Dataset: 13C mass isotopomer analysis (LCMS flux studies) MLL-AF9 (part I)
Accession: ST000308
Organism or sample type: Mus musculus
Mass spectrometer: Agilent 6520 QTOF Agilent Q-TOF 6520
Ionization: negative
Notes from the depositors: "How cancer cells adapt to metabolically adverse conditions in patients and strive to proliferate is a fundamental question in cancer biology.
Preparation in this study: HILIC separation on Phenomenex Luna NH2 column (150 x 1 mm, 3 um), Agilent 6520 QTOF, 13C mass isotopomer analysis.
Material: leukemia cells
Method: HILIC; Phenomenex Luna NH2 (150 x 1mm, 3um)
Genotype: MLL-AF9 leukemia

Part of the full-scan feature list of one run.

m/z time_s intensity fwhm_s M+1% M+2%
435.313 123 4.8e3 4 - -
648.627 123 3.7e3 11 47 29
465.299 123 3.6e3 17 - -
281.247 123 2.6e3 18 - -
645.578 123 2.2e3 10 - -
613.500 123 1.7e3 16 - -
793.587 123 1.5e3 6 - -
569.367 123 1.4e3 17 - -
785.665 123 1.4e3 14 - -
515.426 123 1.4e3 17 - -
374.297 123 1.2e3 13 - -
620.597 123 1.2e3 13 - -
646.610 124 4.6e3 15 48 -
687.406 124 4.5e3 11 41 -
617.488 124 3.0e3 9 - -
637.527 124 2.7e3 7 - -
149.010 124 1.6e3 25 - -
828.607 124 1.6e3 9 - -
863.662 124 1.4e3 20 58 -
799.563 124 1.2e3 18 - -
634.531 125 4.8e3 7 - -
528.319 125 4.3e3 15 - -
635.518 125 4.1e3 11 - -
599.366 125 3.1e3 22 54 -
797.571 125 2.7e3 26 - -
639.541 125 2.1e3 9 - -
862.658 125 1.4e3 27 - -
775.616 125 1.4e3 19 - -
529.316 126 4.7e3 16 44 25
381.260 126 3.2e3 14 22 -
313.081 126 3.1e3 25 - -
636.562 126 2.9e3 11 - -
372.303 126 2.6e3 16 - -
756.557 126 2.2e3 11 - -
392.268 126 1.9e3 8 - -
377.302 126 1.6e3 14 - -
432.334 126 1.5e3 7 - -
732.578 126 1.5e3 26 - -
793.600 126 1.2e3 8 - -
1163.263 126 1.2e3 13 - -
738.340 127 4.0e3 19 - -
410.276 127 3.0e3 11 - -
406.306 127 1.3e3 12 - -
1165.262 127 1.2e3 18 113 -
739.337 128 4.3e3 19 - -
411.265 128 4.1e3 10 - -
823.607 128 3.9e3 8 - -
713.618 128 3.1e3 13 - -
739.520 128 1.8e3 9 - -
380.268 128 1.5e3 10 - -
116.931 128 1.4e3 9 - -
829.577 128 1.4e3 5 - -
597.355 128 1.2e3 10 - -
757.594 129 2.0e3 5 - -
761.579 129 1.4e3 17 - -
717.580 130 3.0e3 14 - -
729.583 130 2.3e3 9 - -
736.585 130 2.2e3 18 - -
408.283 130 2.0e3 4 - -
572.500 130 1.3e3 13 - -
716.594 131 2.3e3 6 - -
601.366 131 1.3e3 10 - -
638.577 132 2.6e3 17 - -
740.336 132 2.4e3 17 60 -
833.617 132 1.4e3 11 - -
832.606 132 1.3e3 8 - -
822.609 133 4.5e3 5 - -
425.306 133 3.2e3 20 - -
755.547 133 3.1e3 8 - -
424.791 133 3.0e3 15 - -
699.614 133 1.6e3 9 - -
709.620 134 4.1e3 6 - -
714.624 134 2.8e3 22 - -
636.575 134 2.7e3 7 - -
674.593 134 2.4e3 10 - -
637.568 134 1.9e3 7 - -
747.375 134 1.7e3 8 56 -
386.834 134 1.6e3 11 - -
831.604 134 1.6e3 13 - -
390.829 135 4.3e3 12 - -
713.626 135 3.7e3 11 - -
698.619 135 3.0e3 18 - -
392.827 135 2.7e3 16 - -
697.629 135 1.9e3 14 - -
647.515 135 1.3e3 13 - -
517.274 135 1.3e3 9 - -
388.832 136 4.1e3 14 - -
469.117 136 3.2e3 12 - -
575.121 136 2.8e3 8 - -
731.574 136 2.6e3 24 - -
589.171 136 2.4e3 11 - -
452.166 136 2.1e3 9 - -
619.492 136 1.4e3 15 - -
428.786 136 1.3e3 17 - -
695.174 137 4.4e3 9 64 -
615.536 137 4.3e3 9 - -
1091.240 137 4.1e3 9 73 42
616.553 137 3.8e3 16 - -
709.515 137 3.8e3 21 - -
383.064 137 3.7e3 8 - -
855.977 137 3.6e3 6 - -
827.572 137 3.5e3 7 - -
637.483 137 3.3e3 6 - -
696.638 137 3.1e3 12 70 -
1089.241 137 3.1e3 10 90 -
649.465 137 2.9e3 10 - -
422.793 137 2.8e3 14 - -
749.589 137 2.6e3 15 - -
426.790 137 2.5e3 6 - -
589.485 137 2.5e3 7 44 -
575.115 137 2.1e3 10 - -
618.501 137 2.0e3 12 - -
591.167 137 2.0e3 8 - -
128.035 137 1.7e3 18 - -
116.928 137 1.7e3 16 - -
767.564 137 1.5e3 12 - -
830.569 137 1.4e3 30 - -
799.551 137 1.4e3 9 - -
698.170 137 1.2e3 7 - -
397.091 138 4.7e3 10 - -
455.060 138 3.0e3 8 38 -
446.129 138 2.4e3 8 - -
385.066 138 2.3e3 9 - -
234.157 138 2.3e3 4 - -
468.157 138 2.0e3 10 - -
249.160 138 1.9e3 10 - -
593.132 139 4.4e3 4 - -
724.486 139 3.2e3 4 - -
539.141 139 3.0e3 4 - -
425.300 139 3.0e3 5 - -
773.153 139 3.0e3 6 47 77
473.073 139 2.8e3 4 - -
419.085 139 2.8e3 4 - -
595.124 139 2.4e3 5 - -
455.320 139 2.1e3 5 - -
311.118 139 1.6e3 10 - -
553.194 139 1.5e3 27 - -
600.333 140 4.8e3 5 - -
211.079 140 4.0e3 5 - -
628.371 140 4.0e3 5 - -
224.068 140 3.4e3 5 - -
319.097 140 3.4e3 5 - -
580.079 140 3.1e3 5 - -
894.944 140 3.1e3 5 - -
543.105 140 3.0e3 4 - -
626.353 140 2.9e3 4 - -
281.247 140 2.5e3 5 - -
134.894 140 2.5e3 9 - -
297.134 140 2.5e3 4 - -
93.034 140 1.6e3 5 - -
590.259 141 4.6e3 7 - -
586.365 141 3.4e3 10 - -
581.074 141 3.2e3 8 - -
1051.654 141 3.1e3 4 - -
844.951 141 3.0e3 5 - -
794.950 141 3.0e3 5 - -
944.942 141 2.9e3 5 - -
744.953 141 2.5e3 6 - -
694.958 141 2.4e3 7 - -
1037.673 141 2.2e3 4 56 -
994.940 141 2.1e3 5 - -
630.378 141 1.8e3 5 - -
614.282 141 1.7e3 6 - -
227.199 141 1.4e3 19 - -
1039.685 142 4.1e3 6 58 54
134.047 142 3.6e3 7 - -
618.293 142 3.0e3 7 - -
356.103 142 2.6e3 7 - -
1081.696 142 2.5e3 4 - -
644.961 142 2.2e3 8 - -
296.083 142 2.1e3 8 - -
594.965 142 1.8e3 6 - -
544.962 142 1.6e3 11 - -
610.399 142 1.4e3 8 - -
874.566 142 1.2e3 11 - -
153.991 143 1.9e3 9 - -
544.968 143 1.5e3 8 - -
380.976 143 1.5e3 9 - -
781.509 143 1.3e3 7 - -
494.969 143 1.3e3 7 - -
682.425 144 3.9e3 12 - -
251.031 144 2.9e3 10 - -
756.501 144 2.2e3 18 53 -
494.358 145 4.2e3 6 37 -
330.975 145 1.7e3 12 - -
279.058 145 1.6e3 5 - -
790.582 145 1.4e3 19 - -
612.417 145 1.4e3 6 - -
444.973 145 1.2e3 12 - -
816.583 145 1.2e3 6 - -
588.376 146 4.2e3 7 35 -
277.059 146 3.9e3 9 - -
539.252 146 3.8e3 17 - -
497.253 146 2.6e3 14 - -
852.559 146 2.0e3 28 56 69
374.138 146 1.5e3 4 - -
390.166 146 1.2e3 9 - -
848.653 147 4.7e3 78 83 -
742.535 147 4.0e3 42 62 -
806.562 147 3.3e3 23 50 -
